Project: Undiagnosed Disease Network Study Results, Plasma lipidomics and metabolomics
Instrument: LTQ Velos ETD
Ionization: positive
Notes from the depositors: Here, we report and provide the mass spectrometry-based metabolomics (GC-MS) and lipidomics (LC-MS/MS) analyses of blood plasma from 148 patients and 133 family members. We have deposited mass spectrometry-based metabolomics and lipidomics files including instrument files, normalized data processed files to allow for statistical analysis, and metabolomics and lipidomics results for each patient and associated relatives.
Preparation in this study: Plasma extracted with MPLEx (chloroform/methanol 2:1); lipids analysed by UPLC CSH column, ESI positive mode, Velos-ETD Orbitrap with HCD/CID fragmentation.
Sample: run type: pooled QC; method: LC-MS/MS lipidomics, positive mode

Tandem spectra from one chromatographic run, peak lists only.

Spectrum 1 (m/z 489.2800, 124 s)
strong (>30%): 471.3150 472.2371 480.8540
medium (5-30%): 123.1654 169.0976 181.1918 183.0804 255.2227 269.1183 283.1979 297.1974 299.2917 342.2853 357.1928 359.0429 369.1795 375.3120 377.2855 391.1585 401.3355 412.3014 413.1643 415.2927 425.3578 426.3711 427.3389 429.1999 431.1714 443.3764 444.3286 445.2033 453.3298 454.3496 470.5523 477.9988
weak (<5%): 273.3194

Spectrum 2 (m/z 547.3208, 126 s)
strong (>30%): 417.3472 487.2923 512.3194 528.7211 529.4033 530.2787
medium (5-30%): 181.2174 215.1258 255.1093 283.3158 305.0114 309.1436 329.2760 341.1659 357.0651 359.3186 373.3069 385.2790 387.3218 391.3408 399.2772 401.2069 415.3533 433.2951 447.3501 449.1909 459.3573 470.4241 471.3558 483.2851 485.4235 489.4315 502.3652 503.2527 511.3308 515.3096

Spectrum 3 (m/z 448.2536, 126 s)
strong (>30%): 169.0901 318.1836 413.1513 430.4435 431.2803
medium (5-30%): 97.0605 99.0827 101.0673 109.0479 111.0469 113.0684 115.0689 123.0814 125.0672 137.0759 141.1556 155.1344 157.1581 165.1528 171.1341 187.1603 204.2391 215.1510 229.1709 360.3362 371.1485 381.2936 385.2732 395.2692 397.1862 403.3592 429.3422 432.1507
weak (<5%): 209.2092 373.2759 402.3629

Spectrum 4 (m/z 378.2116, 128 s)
strong (>30%): 97.1190 99.0187 157.0938 248.1789 360.2244 361.2119
medium (5-30%): 95.0971 101.0452 113.1057 115.1071 123.0664 127.1439 131.1299 137.1219 141.1666 153.1871 155.1829 171.0894 189.8647 231.1604 246.9893 271.0836 287.1664 290.2820 300.2682 311.2872 315.2104 318.2794 321.2530 331.2352 332.3894 334.3067 342.4209 343.2471 359.2983 369.8477

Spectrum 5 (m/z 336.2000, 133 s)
strong (>30%): 318.1693 319.1196
medium (5-30%): 97.0596 99.0824 108.9518 115.0870 123.1305 131.0886 212.9773 222.2185 248.2319 261.1955 276.1173 278.1368 285.0174 290.2407 300.1152 301.0759
weak (<5%): 113.0669 159.0608 179.1322 191.1590 204.0959 217.1669 219.2043 258.0837 271.9946

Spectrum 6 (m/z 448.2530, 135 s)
strong (>30%): 431.2156
medium (5-30%): 97.0825 99.0900 109.0715 111.1393 113.0174 115.1494 123.1311 125.1393 141.1229 155.0997 157.1517 165.0913 169.0875 204.1440 318.2096 371.2432 381.2956 385.1227 397.3389 403.3166 413.1509 429.4285 430.4145
weak (<5%): 127.0871 171.1370 187.0812 388.3105

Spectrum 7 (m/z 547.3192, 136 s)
strong (>30%): 417.2198 512.2499 529.3629 530.2571
medium (5-30%): 195.1736 269.2526 289.0860 299.2172 303.2820 341.2634 343.2129 357.2853 361.3318 373.3186 374.2881 387.2277 415.1904 416.3201 427.2251 433.1824 443.3159 449.0701 459.3651 471.3282 473.2494 483.3057 484.2867 485.3568 487.3930 488.5211 489.3523 501.4170 503.3551 511.2727 515.3107 528.6915

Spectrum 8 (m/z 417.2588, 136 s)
strong (>30%): 383.2150 401.1645
medium (5-30%): 97.1065 99.0970 113.0352 123.0877 157.1315 169.1064 313.2108 337.2355 341.2371 355.2240 358.2523 373.1842 382.4022 400.2768
weak (<5%): 109.1288 139.1092 330.3190

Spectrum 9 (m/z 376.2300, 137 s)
strong (>30%): 157.0349 341.2481 358.3600 359.1728
medium (5-30%): 97.0769 99.0465 113.0604 123.0753 169.0686 299.1220 313.1597 331.2509 357.2890
weak (<5%): 111.0419 115.1437 125.1324 127.0747 171.1287 215.0529 316.2878

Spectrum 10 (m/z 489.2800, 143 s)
strong (>30%): 471.4155 472.3210 480.8035
medium (5-30%): 357.2662 359.3130 401.3179 413.2646 429.4921 431.3335 443.4534 444.3270 445.3972 454.3074 470.5203 478.0751 481.4062
weak (<5%): 255.1876 265.2666 299.1993 343.2156 389.2048 426.3093 447.4251 457.3101

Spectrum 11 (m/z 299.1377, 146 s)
strong (>30%): 283.1466
medium (5-30%): 282.1780

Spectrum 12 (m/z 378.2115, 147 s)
strong (>30%): 99.0417 113.1245 115.1039 123.0613 157.0498 248.2501 360.2831 361.2462
medium (5-30%): 101.1016 111.0065 117.1350 121.1250 125.0914 127.0950 131.0680 132.1384 141.0432 142.1720 155.1246 159.1129 193.1124 231.0859 251.0853 285.2408 301.2701 311.1966 316.3837 318.2935 332.1580 342.3148 343.2523
weak (<5%): 174.1148 287.1235 290.1569 325.2456 331.2140

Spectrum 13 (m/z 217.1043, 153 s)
strong (>30%): 173.1646
medium (5-30%): 131.1395 133.0116 143.0235 159.1843 174.0389 185.1815 189.1005 199.1075
weak (<5%): 176.0641

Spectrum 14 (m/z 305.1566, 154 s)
strong (>30%): 305.1529
medium (5-30%): 175.0775 191.0543 223.0977 245.1396 259.2161 273.1886 287.1812
weak (<5%): 105.0904 137.1559 138.1460 171.0761 173.1298 193.0769 194.9854 200.1008 205.1529 217.1523 221.2106 229.1641 231.0558 233.1739 243.2492 247.1607 248.2496 261.1749 263.1275 269.1824 271.2420 277.1549 288.0887

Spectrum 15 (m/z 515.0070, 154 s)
strong (>30%): 104.9920 186.9951 268.9980

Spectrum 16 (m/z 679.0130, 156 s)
strong (>30%): 186.9951 268.9979
medium (5-30%): 104.9919 350.9181

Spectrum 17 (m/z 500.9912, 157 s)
strong (>30%): 104.9921 186.9953 268.9982
medium (5-30%): 172.9796 173.0184 254.9827 255.0215

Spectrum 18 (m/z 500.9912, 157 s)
strong (>30%): 418.9850 432.9832
medium (5-30%): 268.9896 337.0888 350.9456 418.2781
weak (<5%): 255.0580

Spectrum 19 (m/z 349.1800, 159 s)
strong (>30%): 235.0880 249.1128 261.1644 266.9854 289.2094 291.0911 331.1215
medium (5-30%): 123.0135 163.1513 165.1454 181.1491 185.0054 191.1222 192.1390 193.0873 195.0811 205.1899 207.1743 209.0390 219.1136 226.9710 233.1154 247.2133 273.0723 275.1244 277.0836 287.1793 303.1645 305.2527 313.2183 317.2100 332.1835
weak (<5%): 245.2142

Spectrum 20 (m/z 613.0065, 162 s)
strong (>30%): 123.0414 186.9952 202.9690 226.9876 268.9979
medium (5-30%): 104.9921 120.9657 121.0622 128.9532 137.0572 144.9841 179.0679 181.0832 195.0984 197.0770 203.0288 203.0650 207.0995 209.0788 221.1149 223.0925 237.1093 251.1238 253.1031 253.1393 267.1196 284.8850 284.9717 285.0318 285.0696 295.1519 309.1675 311.1474 323.1493 367.0438 369.1917

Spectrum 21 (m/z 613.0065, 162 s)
strong (>30%): 531.0146 555.0200
medium (5-30%): 448.9923 483.3655 553.3444 569.0399

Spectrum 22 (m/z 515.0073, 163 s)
strong (>30%): 186.9951 268.9979
medium (5-30%): 104.9920

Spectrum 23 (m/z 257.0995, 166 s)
strong (>30%): 159.0681 175.0495 239.1519
medium (5-30%): 167.2102 169.1356 174.1725 189.0601 197.1738 211.0944 213.1448 215.2512 225.1754 229.1042 238.2817 240.1921
weak (<5%): 124.1301 139.1809 140.1176 182.1886 183.1037 193.1582 199.0747 221.1324

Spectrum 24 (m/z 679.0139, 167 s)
strong (>30%): 186.9951 268.9979
medium (5-30%): 104.9918 128.9531 268.9156 350.9184

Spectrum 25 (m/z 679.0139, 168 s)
strong (>30%): 514.9857 597.0542
medium (5-30%): 549.3815 591.4031 619.3678 661.4285
weak (<5%): 433.1226 435.2094 596.1924 621.2914

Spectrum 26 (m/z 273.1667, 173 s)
strong (>30%): 255.1003 273.1653
medium (5-30%): 183.0416 191.1252 201.1389 209.2024 213.0904 215.0762 227.2079 231.1305 245.1268 256.0954
weak (<5%): 165.1973 173.1518 187.2311 189.0825 199.2053 211.2484 237.0410

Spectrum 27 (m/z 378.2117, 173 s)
strong (>30%): 113.0571 115.1089 123.0841 157.1134 248.1613 289.2930 343.0261 360.2601 361.1905
medium (5-30%): 101.0491 121.1064 125.1101 131.1661 139.0715 141.1355 142.1747 143.1534 159.0872 169.1194 197.1844 203.0099 206.0850 209.1900 211.0779 219.1466 243.1234 290.2654 296.2233 315.1990 316.2156 318.1649 319.2944 320.3488 332.3053 334.2475 359.2556

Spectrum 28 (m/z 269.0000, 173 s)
strong (>30%): 104.9919
medium (5-30%): 109.1008 123.0415 155.0676 181.0834 186.9116 186.9949 195.1002 251.1993
weak (<5%): 169.0857 211.0944 251.1283

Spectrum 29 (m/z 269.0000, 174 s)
strong (>30%): 187.1230 209.1265 251.1754
medium (5-30%): 123.0480 127.0713 137.1474 155.1064 165.1009 169.1374 181.1021 191.1772 195.1921 205.2339 211.1522 223.1657 227.1847 233.2084 237.2097
weak (<5%): 111.1061 153.1421 163.1549 193.1871 207.1021 252.2090

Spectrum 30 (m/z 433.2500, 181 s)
strong (>30%): 415.3033 416.2347
medium (5-30%): 123.0854 261.2827 303.1899 319.2729 321.0899 323.0122 333.2370 345.3198 370.3469 373.1596 375.2803 379.8969 397.3329 398.2596 414.4946
weak (<5%): 113.1063 169.1382 211.1388 275.1800 285.1985 289.3378 301.2258 305.2002 313.2887 356.1836 371.4579 387.2849 389.2454 391.3822

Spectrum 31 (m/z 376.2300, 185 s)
strong (>30%): 99.1259 157.0271 341.1343 359.1937
medium (5-30%): 97.0646 101.0907 113.1454 115.0798 123.1243 141.0724 169.1196 299.2216 313.2429 357.2514 358.2519
weak (<5%): 125.1343 127.1340 153.1078 171.1489 325.3486 331.3341 359.8656

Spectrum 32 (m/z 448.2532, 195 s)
strong (>30%): 318.2229 413.1118 430.3038 431.2038
medium (5-30%): 97.0975 99.1036 109.1365 111.0878 113.0396 115.1277 123.0375 125.0787 137.0808 139.1457 141.1254 143.1205 153.1613 155.1412 157.0079 169.0643 179.2000 187.1968 204.0514 229.0881 301.1956 327.2632 371.2682 381.2587 385.2243 388.3914 395.2053 397.3120 403.2799 429.4046 432.0587
weak (<5%): 171.1517

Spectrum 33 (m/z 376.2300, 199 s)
strong (>30%): 99.0775 157.0424 341.2012 359.1791
medium (5-30%): 97.0833 111.0760 113.1551 115.1345 123.1374 141.1563 169.1101 209.1631 299.2416 331.3071 358.3983 376.2264
weak (<5%): 153.1582 171.0838 181.1597 215.1034 246.1885 313.1925 316.3108

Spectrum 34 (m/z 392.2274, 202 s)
strong (>30%): 374.3008 375.1679
medium (5-30%): 97.0893 99.0952 101.1311 109.1455 111.0833 113.1243 115.1281 123.1118 125.0721 127.0625 137.1691 139.1338 141.1611 143.1497 149.0908 151.1410 155.1440 157.0679 167.1280 169.1153 171.1405 204.2424 262.1660 280.2346 317.2009 329.1715 332.2925 341.1143 346.2321 347.2917 357.2205 373.3327
weak (<5%): 153.1512 185.1424

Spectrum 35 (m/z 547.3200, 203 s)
strong (>30%): 417.2527 529.2407 530.3085
medium (5-30%): 123.0891 227.1497 269.2126 303.2152 343.1933 347.2137 357.2349 373.2279 374.3409 415.2639 427.2397 449.2459 452.2545 459.3517 470.3867 471.4088 483.4995 484.3902 487.2224 489.3323 501.4188 511.4611 512.3359 515.4403
weak (<5%): 291.1681 329.1918 345.2577 405.2197 447.2289 473.2597 485.5060 500.1149 502.4171

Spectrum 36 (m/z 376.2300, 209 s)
strong (>30%): 99.0117 157.0540 341.1370 359.1668
medium (5-30%): 97.0881 109.0631 111.1227 113.0394 115.0414 141.1554 169.0905 171.1783 246.2170 299.2493 301.1510 358.1044
weak (<5%): 101.1356 127.1593 271.2248 313.2387 316.3582

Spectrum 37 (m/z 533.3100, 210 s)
strong (>30%): 473.2722 515.2177 516.2565 524.7435
medium (5-30%): 169.0843 181.1704 255.1972 271.0216 289.0859 317.2455 332.2701 343.1735 345.2413 359.2275 363.2906 387.1630 403.2656 413.2507 419.2971 429.2639 433.2990 435.0885 443.0802 445.3147 451.1478 456.3509 457.3758 459.2904 471.3953 475.1249 487.3062 488.3348 489.2766 497.4273 498.2488 521.9368

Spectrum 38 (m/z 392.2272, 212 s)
strong (>30%): 113.0368 357.2684 373.3369 374.2985 375.1859
medium (5-30%): 109.1215 111.0737 115.1048 123.0814 125.1253 127.0464 131.0202 137.1036 139.0849 141.1197 149.0576 153.0966 157.1181 169.2147 171.1987 185.1328 215.1917 245.0979 262.1783 279.2937 280.2316 304.2809 315.0645 325.1646 329.2035 332.2309 333.2463 341.2274 347.2740 348.2338 356.2398

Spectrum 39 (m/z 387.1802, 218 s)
strong (>30%): 105.0612 281.1128
medium (5-30%): 119.0125 127.0282 233.1025 263.0767 265.0924 369.2307
weak (<5%): 97.0443 245.1240

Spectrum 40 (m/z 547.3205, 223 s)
strong (>30%): 417.3110 529.2766 530.3438
medium (5-30%): 269.2126 289.1749 303.2091 347.1883 357.2517 359.1839 377.3770 415.2381 418.2749 447.3047 449.1762 459.3980 470.4333 471.4396 483.4214 487.0967 489.2925 501.4155 503.4030 511.4027 512.3148 528.2589 538.8818
weak (<5%): 123.1142 281.1768 341.2956 353.1898 391.2652 401.2255 413.4326 473.2998 500.4731 536.5235
